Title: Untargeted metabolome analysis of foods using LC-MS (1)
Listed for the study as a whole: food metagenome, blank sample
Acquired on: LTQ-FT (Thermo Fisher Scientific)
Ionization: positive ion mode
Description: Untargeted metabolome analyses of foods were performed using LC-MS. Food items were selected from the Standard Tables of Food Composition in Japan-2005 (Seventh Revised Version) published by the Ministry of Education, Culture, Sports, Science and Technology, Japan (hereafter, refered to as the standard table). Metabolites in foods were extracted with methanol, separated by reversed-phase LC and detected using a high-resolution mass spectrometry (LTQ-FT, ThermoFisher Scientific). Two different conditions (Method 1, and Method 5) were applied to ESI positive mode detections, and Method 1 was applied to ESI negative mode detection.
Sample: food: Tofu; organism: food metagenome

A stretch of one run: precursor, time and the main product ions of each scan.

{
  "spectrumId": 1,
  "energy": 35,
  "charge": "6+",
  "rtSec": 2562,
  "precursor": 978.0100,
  "mass_to_charge": [687.3578, 898.7079, 964.2531, 1118.8888, 1123.1359, 1915.3785, 1921.3165, 1943.0623, 1970.5865, 1980.7410, 1984.1266, 1994.5946, 1998.0940, 1999.8733],
  "I": [9, 9, 4, 6, 100, 5, 4, 8, 11, 13, 10, 5, 5, 11]
}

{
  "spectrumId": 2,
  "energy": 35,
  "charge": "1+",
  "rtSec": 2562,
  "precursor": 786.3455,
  "mass_to_charge": [481.1642, 482.2881, 564.2928, 565.2712, 582.2165, 583.3144, 588.2719, 589.3726, 606.1628, 607.3256, 751.2518, 752.3250, 768.3105, 769.3260],
  "I": [15, 15, 16, 21, 79, 84, 28, 23, 17, 21, 22, 12, 46, 100]
}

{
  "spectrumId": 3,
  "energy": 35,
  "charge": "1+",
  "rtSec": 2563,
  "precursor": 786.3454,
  "mass_to_charge": [481.1204, 554.1753, 562.3012, 564.3171, 565.3084, 582.2298, 583.2226, 588.2733, 589.3569, 606.2695, 750.3233, 751.2582, 768.3491, 769.3708],
  "I": [18, 8, 9, 17, 10, 100, 36, 25, 8, 24, 13, 18, 74, 46]
}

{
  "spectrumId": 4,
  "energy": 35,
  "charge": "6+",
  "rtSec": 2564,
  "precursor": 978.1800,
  "mass_to_charge": [687.2977, 688.0260, 898.7719, 921.4217, 1118.7524, 1123.2061, 1124.2590, 1947.3610, 1950.9475, 1978.9083, 1987.5914, 1997.3708, 1997.9860, 1999.6229],
  "I": [5, 3, 8, 4, 4, 100, 3, 6, 3, 4, 18, 5, 27, 8]
}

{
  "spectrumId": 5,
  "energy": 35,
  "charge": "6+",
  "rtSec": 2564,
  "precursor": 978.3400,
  "mass_to_charge": [687.5710, 898.8155, 921.4754, 1045.5817, 1118.7563, 1123.3105, 1124.9377, 1151.6931, 1205.3774, 1260.5289, 1941.4861, 1965.7352, 1968.1282],
  "I": [10, 13, 3, 3, 3, 100, 3, 2, 3, 3, 4, 2, 2]
}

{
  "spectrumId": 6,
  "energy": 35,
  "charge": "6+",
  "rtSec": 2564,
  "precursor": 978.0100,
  "mass_to_charge": [687.4234, 898.8041, 1118.7522, 1123.0808, 1260.5212, 1909.4231, 1924.1110, 1972.7167, 1982.5824, 1984.2203, 1985.4084, 1991.0817, 1992.7504, 1993.5751],
  "I": [8, 8, 3, 100, 3, 8, 8, 6, 6, 6, 4, 10, 26, 9]
}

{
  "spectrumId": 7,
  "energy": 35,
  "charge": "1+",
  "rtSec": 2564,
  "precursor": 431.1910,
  "mass_to_charge": [173.1676, 219.2561, 233.2478, 238.1895, 251.1933, 336.3399, 354.3434, 356.9630, 359.4139, 384.9684, 389.8264, 393.3710, 412.4918, 413.1104],
  "I": [10, 11, 16, 7, 20, 8, 8, 33, 12, 8, 8, 14, 64, 100]
}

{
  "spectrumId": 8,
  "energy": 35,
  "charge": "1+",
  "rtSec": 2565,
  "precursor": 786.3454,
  "mass_to_charge": [481.1370, 563.3530, 564.2144, 565.2813, 582.2324, 583.2746, 588.3169, 589.3608, 606.1920, 607.3876, 750.4969, 751.3388, 768.3437, 769.3415],
  "I": [14, 8, 20, 13, 100, 54, 20, 16, 16, 22, 12, 15, 67, 70]
}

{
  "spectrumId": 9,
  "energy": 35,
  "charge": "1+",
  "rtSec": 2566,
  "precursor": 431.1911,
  "mass_to_charge": [233.0279, 246.8347, 251.0896, 268.7873, 309.1293, 325.2380, 358.9806, 367.1230, 371.3566, 381.2706, 384.9655, 392.1087, 403.4546, 413.1555],
  "I": [3, 2, 16, 13, 5, 4, 10, 5, 3, 4, 3, 3, 5, 100]
}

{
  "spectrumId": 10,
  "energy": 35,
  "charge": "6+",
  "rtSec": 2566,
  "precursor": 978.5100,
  "mass_to_charge": [687.5430, 898.8675, 1123.3914, 1124.4773, 1260.5798],
  "I": [10, 12, 100, 4, 2]
}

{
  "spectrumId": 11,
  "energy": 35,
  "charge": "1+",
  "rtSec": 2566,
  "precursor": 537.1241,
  "mass_to_charge": [177.1619, 324.9763, 353.0270, 407.2864, 413.1476, 423.0388, 460.4609, 499.6962, 501.2270, 516.2123, 518.1049, 519.2782, 522.3803, 524.9589],
  "I": [27, 17, 19, 89, 23, 17, 17, 26, 28, 20, 98, 100, 23, 42]
}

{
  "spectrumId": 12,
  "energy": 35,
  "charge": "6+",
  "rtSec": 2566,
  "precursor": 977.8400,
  "mass_to_charge": [687.3325, 898.5468, 1122.9757, 1123.7349, 1890.3927, 1904.4421, 1922.1798, 1937.6527, 1971.5759, 1974.1979, 1982.1896, 1987.2909, 1989.6897, 1997.9406],
  "I": [11, 16, 100, 7, 15, 10, 8, 10, 8, 82, 15, 12, 32, 10]
}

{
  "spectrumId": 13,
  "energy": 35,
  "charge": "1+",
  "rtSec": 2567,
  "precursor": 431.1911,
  "mass_to_charge": [143.1495, 232.9840, 244.0243, 250.9124, 269.1150, 343.2629, 350.3588, 354.2369, 385.3900, 395.4516, 400.3054, 403.3122, 405.1198, 412.8039],
  "I": [7, 40, 8, 23, 32, 8, 10, 14, 10, 24, 13, 11, 7, 100]
}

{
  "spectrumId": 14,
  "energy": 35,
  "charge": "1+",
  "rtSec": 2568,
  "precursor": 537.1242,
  "mass_to_charge": [177.1357, 289.1324, 343.0259, 407.1343, 470.0577, 488.6955, 501.2341, 502.0458, 504.5457, 517.4172, 519.1536, 524.6841, 527.3205, 528.7736],
  "I": [41, 23, 13, 25, 18, 13, 32, 30, 14, 20, 100, 18, 39, 20]
}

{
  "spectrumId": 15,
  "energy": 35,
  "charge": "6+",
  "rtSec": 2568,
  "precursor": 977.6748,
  "mass_to_charge": [687.5092, 898.9729, 1122.6854, 1123.3683, 1151.5023, 1205.7196, 1260.5122, 1850.5319, 1916.2004, 1978.7610, 1991.9387],
  "I": [9, 14, 4, 100, 2, 2, 3, 3, 2, 3, 2]
}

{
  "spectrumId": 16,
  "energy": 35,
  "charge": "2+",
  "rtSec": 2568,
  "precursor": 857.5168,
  "mass_to_charge": [439.2248, 552.4274, 736.6462, 757.4970, 758.1650, 837.7786, 962.4751, 964.5139, 1030.8949, 1063.6611, 1075.7407, 1162.6936, 1275.7426, 1472.0148],
  "I": [24, 22, 7, 59, 5, 6, 9, 7, 5, 9, 5, 34, 100, 6]
}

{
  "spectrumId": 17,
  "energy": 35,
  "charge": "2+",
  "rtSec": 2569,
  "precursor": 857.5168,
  "mass_to_charge": [439.2610, 552.3081, 651.2925, 757.7462, 837.5176, 878.5688, 879.5071, 1063.6902, 1064.6791, 1162.6277, 1163.7249, 1187.5728, 1275.7091, 1276.8214],
  "I": [29, 32, 6, 87, 7, 14, 7, 14, 7, 45, 23, 6, 100, 58]
}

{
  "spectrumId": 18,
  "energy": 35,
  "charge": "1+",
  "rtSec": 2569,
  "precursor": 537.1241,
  "mass_to_charge": [176.9400, 289.1572, 311.3685, 313.1879, 343.0920, 368.9424, 407.0972, 427.3888, 439.1130, 501.1964, 514.5959, 518.5580, 519.1862, 527.9166],
  "I": [40, 21, 22, 26, 22, 24, 40, 24, 30, 41, 53, 100, 88, 30]
}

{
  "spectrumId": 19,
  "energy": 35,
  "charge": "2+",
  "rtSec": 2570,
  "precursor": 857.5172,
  "mass_to_charge": [439.3669, 552.3707, 651.3995, 702.4099, 757.6956, 831.4545, 878.4684, 879.5434, 1063.5762, 1075.6990, 1162.6533, 1163.6454, 1275.8037, 1276.7699],
  "I": [31, 31, 9, 7, 74, 8, 18, 9, 11, 8, 46, 17, 100, 45]
}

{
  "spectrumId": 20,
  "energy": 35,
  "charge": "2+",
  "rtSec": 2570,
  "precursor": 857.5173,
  "mass_to_charge": [439.3127, 552.3338, 651.4370, 702.4355, 757.5397, 800.5285, 831.4239, 878.4504, 990.3162, 1031.7317, 1063.5723, 1075.6110, 1162.6290, 1275.7249],
  "I": [27, 18, 10, 7, 46, 8, 8, 19, 7, 6, 12, 6, 40, 100]
}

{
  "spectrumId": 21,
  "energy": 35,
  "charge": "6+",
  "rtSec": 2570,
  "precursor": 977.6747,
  "mass_to_charge": [687.5463, 898.9070, 1045.3894, 1123.3773, 1151.4075, 1260.5183, 1912.1810, 1946.1364, 1987.6018, 1998.2336],
  "I": [10, 10, 3, 100, 2, 3, 3, 3, 2, 6]
}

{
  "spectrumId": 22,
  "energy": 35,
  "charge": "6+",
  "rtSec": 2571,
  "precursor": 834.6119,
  "mass_to_charge": [801.9466, 879.6476, 902.1382, 902.7820, 916.3934, 939.2708, 958.4413, 961.8454, 962.8450, 1098.8040, 1099.4330, 1971.0651, 1983.6760, 1995.8287],
  "I": [15, 100, 30, 6, 12, 30, 5, 26, 7, 5, 12, 7, 10, 11]
}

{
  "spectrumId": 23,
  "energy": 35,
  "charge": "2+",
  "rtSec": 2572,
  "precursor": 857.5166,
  "mass_to_charge": [439.2172, 552.3524, 651.4139, 702.3635, 757.4955, 837.5068, 878.5095, 964.5143, 1030.5975, 1031.3630, 1063.6115, 1075.7065, 1162.6324, 1275.7268],
  "I": [30, 21, 6, 7, 47, 5, 18, 5, 6, 18, 19, 7, 39, 100]
}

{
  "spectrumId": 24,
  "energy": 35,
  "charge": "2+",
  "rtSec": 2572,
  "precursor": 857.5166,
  "mass_to_charge": [439.3368, 552.3163, 651.3923, 702.3370, 757.6662, 795.2165, 837.7705, 878.4805, 879.4600, 1063.6306, 1162.7339, 1163.7332, 1275.8280, 1276.7764],
  "I": [45, 35, 11, 11, 87, 11, 12, 27, 13, 15, 44, 33, 100, 53]
}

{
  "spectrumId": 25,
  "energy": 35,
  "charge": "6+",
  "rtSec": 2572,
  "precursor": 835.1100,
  "mass_to_charge": [801.8320, 879.6788, 902.3270, 916.4365, 939.2654, 961.8337, 1099.1143, 1099.7715, 1865.2659, 1874.2113, 1916.9388, 1960.2628, 1984.9133, 1985.5990],
  "I": [16, 100, 56, 24, 39, 36, 9, 14, 9, 14, 13, 12, 10, 10]
}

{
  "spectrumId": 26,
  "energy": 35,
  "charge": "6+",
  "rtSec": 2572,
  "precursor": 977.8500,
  "mass_to_charge": [1107.6243, 1122.9812, 1126.3066, 1233.2229, 1925.9929, 1933.0851, 1948.3422, 1952.6559, 1967.4066, 1971.5419, 1976.2372, 1984.7057, 1989.3324, 1990.8538],
  "I": [7, 100, 10, 6, 10, 14, 7, 25, 54, 9, 20, 7, 17, 52]
}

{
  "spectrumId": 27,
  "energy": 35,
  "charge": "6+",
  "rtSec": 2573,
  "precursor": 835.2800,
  "mass_to_charge": [801.8999, 879.6851, 902.2996, 916.4583, 939.2456, 958.4009, 961.8290, 1098.9479, 1099.8110, 1922.4982, 1933.6179, 1943.3190, 1947.3593, 1955.5909],
  "I": [17, 100, 40, 26, 26, 11, 24, 19, 11, 19, 12, 17, 8, 47]
}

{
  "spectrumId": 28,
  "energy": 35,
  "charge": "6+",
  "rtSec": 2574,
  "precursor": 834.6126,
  "mass_to_charge": [801.8734, 879.6152, 902.1617, 916.3023, 939.2255, 958.5429, 961.8441, 1099.1536, 1873.9073, 1915.8641, 1933.2748, 1941.3221, 1987.5565, 1990.3108],
  "I": [14, 100, 21, 18, 7, 5, 27, 12, 13, 9, 8, 5, 7, 4]
}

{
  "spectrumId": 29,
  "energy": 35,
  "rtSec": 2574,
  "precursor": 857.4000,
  "mass_to_charge": [439.3212, 552.4512, 651.4170, 687.2056, 702.2866, 757.4915, 758.5596, 798.4006, 830.6274, 831.2969, 837.4798, 838.2427, 839.4952, 840.6038],
  "I": [45, 38, 13, 13, 11, 100, 5, 5, 5, 13, 7, 6, 6, 7]
}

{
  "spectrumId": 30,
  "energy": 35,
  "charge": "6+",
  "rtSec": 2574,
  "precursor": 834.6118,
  "mass_to_charge": [801.9014, 879.6506, 902.2473, 916.2192, 916.8584, 939.2434, 961.6182, 962.3006, 1905.0100, 1969.2606, 1972.2296, 1988.9100, 1990.5074, 1994.6404],
  "I": [24, 100, 50, 13, 18, 36, 25, 20, 10, 14, 33, 12, 34, 26]
}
